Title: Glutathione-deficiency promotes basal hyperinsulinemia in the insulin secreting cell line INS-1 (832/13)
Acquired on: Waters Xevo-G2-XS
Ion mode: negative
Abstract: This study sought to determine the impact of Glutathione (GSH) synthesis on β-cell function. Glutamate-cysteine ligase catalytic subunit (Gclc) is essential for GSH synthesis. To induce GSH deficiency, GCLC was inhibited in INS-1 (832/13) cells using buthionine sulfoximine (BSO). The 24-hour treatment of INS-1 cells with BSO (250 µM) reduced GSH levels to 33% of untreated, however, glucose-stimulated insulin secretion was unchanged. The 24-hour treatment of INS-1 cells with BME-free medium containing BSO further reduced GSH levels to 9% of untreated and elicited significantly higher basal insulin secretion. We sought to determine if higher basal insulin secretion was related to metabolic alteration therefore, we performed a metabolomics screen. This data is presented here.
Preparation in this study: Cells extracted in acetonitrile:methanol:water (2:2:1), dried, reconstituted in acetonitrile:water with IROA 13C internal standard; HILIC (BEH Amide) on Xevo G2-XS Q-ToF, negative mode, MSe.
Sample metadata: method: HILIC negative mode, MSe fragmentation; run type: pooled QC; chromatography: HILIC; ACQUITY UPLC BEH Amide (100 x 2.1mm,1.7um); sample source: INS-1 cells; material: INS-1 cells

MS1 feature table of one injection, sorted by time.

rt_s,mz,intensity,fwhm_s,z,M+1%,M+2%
165,553.123,4.7e3,11,-,-,-
165,940.605,3.7e3,21,-,-,-
165,752.519,3.7e3,10,-,-,-
165,353.235,3.3e3,6,-,-,-
165,129.891,3.1e3,11,-,-,-
165,358.094,2.8e3,11,-,-,-
165,413.116,2.5e3,6,-,-,-
165,318.887,2.3e3,5,-,-,-
166,713.560,3.4e4,4,-,-,-
166,522.271,1.3e4,8,1,28,-
166,92.926,1.3e4,22,-,-,-
166,536.367,1.2e4,10,-,-,-
166,342.075,8.4e3,24,-,-,-
166,780.528,6.1e3,15,-,-,-
166,429.178,5.4e3,6,-,-,-
166,356.916,4.6e3,10,-,-,-
166,701.529,4.0e3,5,-,-,-
166,360.933,2.9e3,5,-,-,-
166,415.124,2.6e3,6,-,-,-
166,161.033,2.5e3,12,-,-,-
166,440.872,2.5e3,5,-,-,-
166,403.943,2.5e3,4,-,-,-
166,223.954,2.4e3,7,-,-,-
167,606.326,5.1e4,5,1,30,-
167,586.354,2.4e4,6,1,35,-
167,608.336,1.8e4,8,-,-,-
167,332.059,1.5e4,25,1,20,40
167,544.326,8.6e3,6,-,-,-
167,751.525,5.8e3,16,-,-,-
167,371.243,5.7e3,19,-,-,-
167,196.027,4.3e3,20,-,-,-
167,295.110,3.6e3,13,-,-,-
167,401.105,3.6e3,23,-,-,-
167,484.880,3.3e3,7,-,-,-
167,467.130,3.0e3,22,-,-,-
167,745.367,2.3e3,4,-,-,-
168,584.345,5.4e4,5,-,-,-
168,729.366,4.8e4,11,1,31,37
168,687.542,4.6e4,4,-,-,-
168,534.355,3.9e4,7,1,30,-
168,898.549,3.0e4,9,1,50,-
168,251.078,1.7e4,6,-,-,-
168,572.345,8.9e3,7,1,32,-
168,663.568,6.3e3,8,-,-,-
168,931.611,5.6e3,14,-,-,-
168,422.267,5.3e3,7,-,-,-
168,671.465,4.8e3,21,-,-,-
168,310.140,4.5e3,8,-,-,-
168,823.562,4.3e3,4,-,-,-
168,369.218,4.1e3,13,-,-,-
168,915.591,3.7e3,21,-,-,-
168,916.582,3.3e3,9,-,-,-
168,443.144,3.3e3,20,-,-,-
168,268.061,2.9e3,5,-,-,-
168,236.926,2.8e3,23,-,-,-
168,541.179,2.8e3,8,-,-,-
168,280.935,2.8e3,10,-,-,-
169,582.321,4.3e4,5,1,29,-
169,283.263,2.3e4,7,-,-,-
169,904.590,1.7e4,9,-,-,-
169,261.134,1.5e4,9,-,-,-
169,764.522,1.4e4,7,-,-,-
169,303.231,1.3e4,5,-,-,-
169,570.331,8.3e3,5,-,-,-
169,451.298,5.6e3,11,-,-,-
169,890.575,5.0e3,11,-,-,-
169,470.142,4.8e3,43,-,-,-
169,260.069,4.2e3,6,-,-,-
169,254.937,4.1e3,14,-,-,-
169,321.217,3.8e3,11,-,-,-
169,330.074,2.7e3,7,-,-,-
170,558.567,7.1e4,4,-,-,-
170,773.392,5.4e4,9,1,29,37
170,508.565,3.4e4,4,-,-,-
170,376.079,3.2e4,8,1,19,32
170,876.559,2.5e4,9,1,48,84
170,921.586,1.4e4,8,-,-,-
170,616.285,8.5e3,8,-,-,-
170,866.550,7.9e3,9,-,-,-
170,566.292,7.6e3,8,-,-,-
170,674.239,6.6e3,6,-,-,-
170,496.238,6.6e3,6,-,-,-
170,957.628,5.8e3,11,-,-,-
170,444.139,5.3e3,51,-,-,-
170,734.200,5.1e3,6,-,-,-
170,676.243,4.3e3,5,-,-,-
170,357.076,3.5e3,27,-,-,-
170,419.168,3.5e3,24,-,-,-
170,940.593,3.2e3,11,-,-,-
170,802.509,3.0e3,9,-,-,-
171,506.551,6.2e4,4,-,-,-
171,281.247,2.9e4,5,-,-,-
171,267.063,2.1e4,22,-,-,-
171,576.285,1.5e4,4,-,-,-
171,874.542,1.2e4,11,1,53,-
171,614.276,7.6e3,5,-,-,-
171,564.283,7.3e3,6,-,-,-
171,732.199,6.5e3,7,-,-,-
171,745.486,5.1e3,15,-,-,-
171,775.530,4.7e3,19,1,70,-
171,730.187,4.3e3,4,-,-,-
171,224.067,3.2e3,6,-,-,-
172,544.315,6.3e4,4,1,19,29
172,494.325,5.3e4,3,1,23,-
172,329.189,3.5e4,3,-,-,-
172,242.962,1.4e4,16,-,-,-
172,848.540,1.1e4,24,1,43,86
172,933.550,6.1e3,9,-,-,-
172,805.518,4.5e3,13,-,-,-
172,672.225,4.4e3,7,-,-,-
172,446.176,3.6e3,18,-,-,-
172,645.452,3.4e3,16,-,-,-
172,468.136,2.7e3,30,-,-,-
173,834.822,4.6e4,6,-,-,-
173,817.421,4.5e4,10,1,33,39
173,935.567,4.3e4,8,1,57,-
173,747.499,3.9e4,11,1,47,-
173,937.582,3.3e4,9,1,45,19
173,542.299,2.8e4,4,-,-,-
173,492.310,2.7e4,4,-,-,-
173,749.512,2.0e4,17,1,41,-
173,162.274,1.8e4,6,-,-,-
173,820.520,1.5e4,16,1,54,-
173,780.515,9.0e3,8,1,45,-
173,473.148,8.1e3,8,1,36,-
173,157.035,7.8e3,4,-,-,-
173,279.231,7.7e3,4,-,-,-
173,840.564,7.7e3,19,-,-,-
173,934.567,6.9e3,6,-,-,-
173,144.030,6.1e3,8,-,-,-
173,722.496,5.8e3,9,-,-,-
173,778.504,4.9e3,13,-,-,-
173,835.053,4.6e3,4,-,-,-
173,719.466,4.3e3,27,-,-,-
173,797.532,4.0e3,17,-,-,-
173,316.166,3.4e3,5,-,-,-
174,806.498,4.9e4,10,-,-,-
174,255.232,3.1e4,4,-,-,-
174,480.708,2.2e4,3,-,-,-
174,723.500,1.3e4,22,1,40,-
174,822.531,1.1e4,6,-,-,-
174,588.261,9.7e3,7,-,-,-
174,706.175,6.4e3,5,-,-,-
174,824.540,4.9e3,21,-,-,-
174,773.524,3.9e3,12,-,-,-
174,137.034,3.3e3,6,-,-,-
174,975.642,3.0e3,4,-,-,-
176,884.216,6.7e4,5,1,32,-
176,782.498,3.6e4,8,1,43,-
176,503.293,2.0e4,5,-,-,-
176,584.243,1.2e4,5,-,-,-
176,699.494,7.4e3,28,1,48,-
176,704.173,6.2e3,7,-,-,-
176,875.558,4.5e3,17,-,-,-
176,286.130,3.4e3,6,-,-,-
176,752.530,3.3e3,8,-,-,-
176,430.153,2.9e3,12,-,-,-
177,843.536,7.1e4,8,1,47,25
177,886.099,6.3e4,6,1,20,-
177,872.544,4.9e4,5,1,46,-
177,602.298,3.1e4,4,-,-,-
177,516.287,2.7e4,5,-,-,-
177,466.292,2.4e4,9,1,26,-
177,841.525,1.5e4,8,-,-,-
177,987.509,1.2e4,10,1,64,-
177,989.525,1.2e4,9,-,-,-
177,880.514,1.1e4,7,-,-,-
177,679.565,3.6e3,4,-,-,-
177,1013.528,2.9e3,6,-,-,-
177,280.935,2.7e3,21,-,-,-
177,852.535,2.5e3,11,-,-,-
178,462.297,5.0e4,4,1,24,-
178,538.264,3.7e4,6,1,23,-
178,881.818,3.1e4,5,-,-,-
178,934.583,2.5e4,3,-,-,-
178,302.928,2.4e4,20,-,-,-
178,307.112,1.7e4,4,-,-,-
178,298.069,1.1e4,6,-,-,-
178,659.465,5.9e3,19,-,-,-
178,600.389,4.4e3,9,-,-,-
178,986.516,4.0e3,8,-,-,-
178,985.496,3.4e3,6,-,-,-
178,243.959,2.5e3,12,-,-,-
179,858.059,5.5e4,4,-,-,-
179,858.192,2.1e4,4,-,-,-
179,498.260,1.9e4,4,-,-,-
179,905.477,1.7e4,6,1,39,-
179,478.515,1.2e4,3,-,-,-
179,261.134,1.1e4,5,-,-,-
179,961.495,7.6e3,8,1,52,-
179,596.216,3.6e3,4,-,-,-
179,405.266,3.5e3,12,-,-,-
179,347.075,3.1e3,14,-,-,-
179,594.206,3.1e3,4,-,-,-
180,952.591,6.2e4,5,1,45,-
180,950.576,5.1e4,5,1,49,-
180,536.248,2.1e4,6,1,26,-
180,277.155,1.7e4,8,-,-,-
180,265.046,1.3e4,24,-,-,-
180,949.502,1.0e4,8,-,-,-
180,306.097,7.7e3,13,-,-,-
180,310.093,7.0e3,18,-,-,-
180,853.488,6.3e3,7,1,56,-
180,370.972,3.8e3,34,-,-,-
180,360.932,3.2e3,6,-,-,-
180,167.107,3.0e3,16,-,-,-
181,924.561,5.6e4,5,1,46,-
181,292.206,1.2e4,6,-,-,-
181,899.551,9.2e3,9,-,-,-
181,804.506,4.3e3,7,-,-,-
181,244.958,2.8e3,25,-,-,-
181,615.256,2.5e3,9,-,-,-
181,357.915,2.3e3,9,-,-,-
182,162.841,5.2e4,4,-,-,-
182,829.487,2.1e4,10,1,52,-
182,866.562,7.4e3,6,-,-,-
182,993.526,6.4e3,8,1,46,51
182,211.097,5.6e3,27,-,-,-
182,849.555,4.8e3,8,-,-,-
182,369.224,3.1e3,9,-,-,-
182,369.978,3.0e3,21,-,-,-
182,655.259,2.8e3,19,-,-,-
182,242.101,2.7e3,9,-,-,-
182,776.537,2.2e3,5,-,-,-
183,450.261,4.3e4,6,1,17,-
183,834.822,3.9e4,6,-,-,-
183,304.953,2.0e4,6,-,-,-
183,242.962,1.6e4,20,-,-,-
183,346.935,7.1e3,39,-,-,-
183,892.477,6.7e3,16,-,-,-
183,224.951,6.2e3,43,-,-,-
183,405.906,4.8e3,42,-,-,-
183,266.000,4.1e3,19,-,-,-
183,321.220,2.9e3,15,-,-,-
184,140.256,5.5e4,6,-,-,-
184,95.934,5.3e4,7,-,-,-
184,893.556,3.9e4,3,-,-,-
184,296.101,1.6e4,8,-,-,-
184,301.932,1.6e4,35,-,-,-
184,140.768,9.3e3,4,-,-,-
184,96.941,8.2e3,7,-,-,-
184,406.900,7.0e3,46,1,35,-
184,302.095,4.6e3,4,-,-,-
184,97.929,4.3e3,6,-,-,-
184,358.912,3.6e3,31,-,-,-
184,1037.555,3.3e3,10,-,-,-
184,508.917,2.4e3,10,-,-,-
184,124.006,2.1e3,10,-,-,-
185,895.570,4.6e4,5,-,-,-
185,812.540,4.0e4,18,1,32,14
185,935.567,2.0e4,5,1,51,-
185,224.067,2.0e4,4,-,-,-
185,822.528,9.2e3,10,-,-,-
185,356.913,6.8e3,40,-,-,-
185,316.165,4.7e3,4,-,-,-
185,345.936,4.7e3,31,-,-,-
185,438.296,4.3e3,6,-,-,-
185,804.479,3.8e3,9,-,-,-
185,365.011,3.3e3,6,-,-,-
185,745.492,2.3e3,5,-,-,-
185,798.533,2.3e3,4,-,-,-
187,884.084,6.0e4,3,-,-,-
187,285.127,5.8e4,6,1,15,-
187,786.528,3.0e4,8,1,42,-
187,784.512,2.0e4,8,1,38,-
187,235.074,7.5e3,8,-,-,-
187,690.356,4.5e3,11,-,-,-
187,325.967,2.3e3,23,-,-,-
188,886.100,6.2e4,3,-,-,-
188,843.537,5.0e4,5,1,44,-
188,872.545,4.2e4,5,1,59,-
188,758.498,2.3e4,7,1,46,-
188,943.502,2.2e4,4,1,47,41
188,989.523,1.7e4,4,1,49,-
188,987.510,1.4e4,5,1,73,-
188,941.488,1.4e4,5,1,61,-
188,979.469,1.3e4,4,-,-,-
188,189.033,8.1e3,4,-,-,-
188,981.473,7.9e3,5,1,56,-
188,977.465,6.8e3,5,1,58,-
188,276.181,4.9e3,9,-,-,-
188,441.237,4.6e3,15,-,-,-
188,756.485,3.5e3,15,-,-,-
188,542.171,3.1e3,12,-,-,-
188,700.493,2.6e3,11,-,-,-
189,760.514,2.1e4,7,1,43,18
189,915.467,1.4e4,7,1,59,-
189,864.560,1.2e4,5,-,-,-
189,732.481,1.1e4,7,1,46,-
189,961.492,1.1e4,4,-,-,-
189,953.445,6.9e3,6,-,-,-
189,963.506,3.9e3,5,-,-,-
189,852.545,2.7e3,11,-,-,-
189,295.103,2.2e3,11,-,-,-
189,340.199,2.1e3,12,-,-,-
190,831.501,7.3e4,5,-,-,-
190,302.928,3.7e4,19,-,-,-
190,398.264,2.2e4,4,-,-,-
190,847.536,1.5e4,6,-,-,-
190,518.295,1.2e4,5,1,31,-
190,267.063,9.0e3,11,-,-,-
190,849.542,4.1e3,7,-,-,-
190,473.178,2.8e3,7,-,-,-
191,255.212,5.5e4,4,-,-,-
191,254.209,3.0e4,4,-,-,-
191,243.169,2.9e4,5,-,-,-
191,227.066,1.6e4,6,-,-,-
191,392.216,1.4e4,5,-,-,-
191,819.510,1.1e4,9,-,-,-
191,253.204,8.5e3,4,-,-,-
191,241.964,6.6e3,14,-,-,-
191,894.489,4.9e3,8,-,-,-
191,1120.661,4.5e3,5,1,83,-
191,96.958,3.1e3,18,-,-,-
191,544.213,3.0e3,14,-,-,-
191,305.081,2.9e3,12,-,-,-
191,413.002,2.9e3,19,-,-,-
191,611.218,2.6e3,10,-,-,-
191,925.547,2.4e3,7,-,-,-
192,805.487,4.9e4,11,-,-,-
192,277.186,2.9e4,5,-,-,-
192,821.521,8.4e3,11,-,-,-
192,262.091,7.4e3,9,-,-,-
192,803.472,6.6e3,10,-,-,-
192,899.532,5.2e3,7,1,63,-
192,244.084,4.8e3,9,-,-,-
192,893.479,3.9e3,7,-,-,-
192,419.165,3.6e3,10,-,-,-
192,363.012,3.1e3,10,-,-,-
192,777.459,3.0e3,8,-,-,-
192,302.066,2.7e3,8,-,-,-
193,779.470,2.4e4,7,1,43,16
193,266.034,2.2e4,8,-,-,-
193,327.134,1.9e4,4,-,-,-
193,248.021,1.5e4,8,-,-,-
193,366.066,1.5e4,6,1,20,-
193,402.041,1.2e4,7,-,-,-
193,301.157,8.7e3,7,-,-,-
193,674.325,8.2e3,4,-,-,-
193,288.092,5.4e3,8,-,-,-
193,206.012,5.0e3,14,-,-,-
193,793.490,4.6e3,7,-,-,-
193,304.923,4.2e3,8,-,-,-
193,927.562,4.0e3,11,-,-,-
193,324.065,4.0e3,8,-,-,-
193,365.071,3.8e3,4,-,-,-
193,401.046,3.7e3,4,-,-,-
193,410.074,2.6e3,6,-,-,-
193,844.555,2.3e3,7,-,-,-
193,210.840,2.3e3,13,-,-,-
194,473.143,2.4e4,4,-,-,-
194,901.546,1.8e4,7,1,52,-
194,327.264,9.4e3,7,1,21,-
194,866.562,4.2e3,6,-,-,-
194,266.802,3.3e3,25,-,-,-
194,325.004,3.2e3,24,-,-,-
195,175.017,7.5e3,3,-,-,-
195,349.092,3.3e3,6,-,-,-
195,541.179,2.5e3,15,-,-,-
195,875.536,2.4e3,6,-,-,-
195,752.437,2.2e3,5,-,-,-
196,387.165,2.5e4,5,-,-,-
196,388.109,1.7e4,6,-,-,-
196,723.408,1.4e4,4,-,-,-
196,282.956,6.7e3,23,-,-,-
196,270.797,3.9e3,22,-,-,-
196,360.119,3.8e3,4,-,-,-
196,726.427,3.5e3,4,-,-,-
196,309.027,2.7e3,22,-,-,-
196,391.105,2.5e3,6,-,-,-
197,308.140,3.4e4,5,-,-,-
197,445.294,5.5e3,5,-,-,-
197,713.469,3.6e3,7,-,-,-
198,549.104,3.0e4,3,-,-,-
198,188.083,2.1e4,4,-,-,-
198,237.090,1.2e4,22,-,-,-
198,156.042,1.0e4,6,-,-,-
198,318.205,7.9e3,4,-,-,-
198,268.799,5.6e3,23,-,-,-
198,151.024,4.3e3,5,-,-,-
198,290.071,3.3e3,6,-,-,-
198,392.180,2.5e3,4,-,-,-
199,674.387,1.8e4,4,-,-,-
200,144.869,1.3e4,18,-,-,-
200,217.061,1.0e4,4,-,-,-
200,314.101,9.7e3,18,-,-,-
200,499.315,6.0e3,6,-,-,-
200,189.052,5.3e3,13,-,-,-
200,544.223,4.3e3,5,-,-,-
200,206.017,3.2e3,9,-,-,-
201,308.201,3.9e4,3,-,-,-
201,307.196,2.9e4,4,-,-,-
201,235.146,2.6e4,3,-,-,-
201,146.865,1.3e4,18,-,-,-
201,180.052,9.4e3,7,-,-,-
201,303.050,7.0e3,6,-,-,-
201,148.862,4.7e3,19,-,-,-
201,313.114,4.3e3,11,-,-,-
201,472.142,4.1e3,11,-,-,-
202,124.989,3.7e4,4,-,-,-
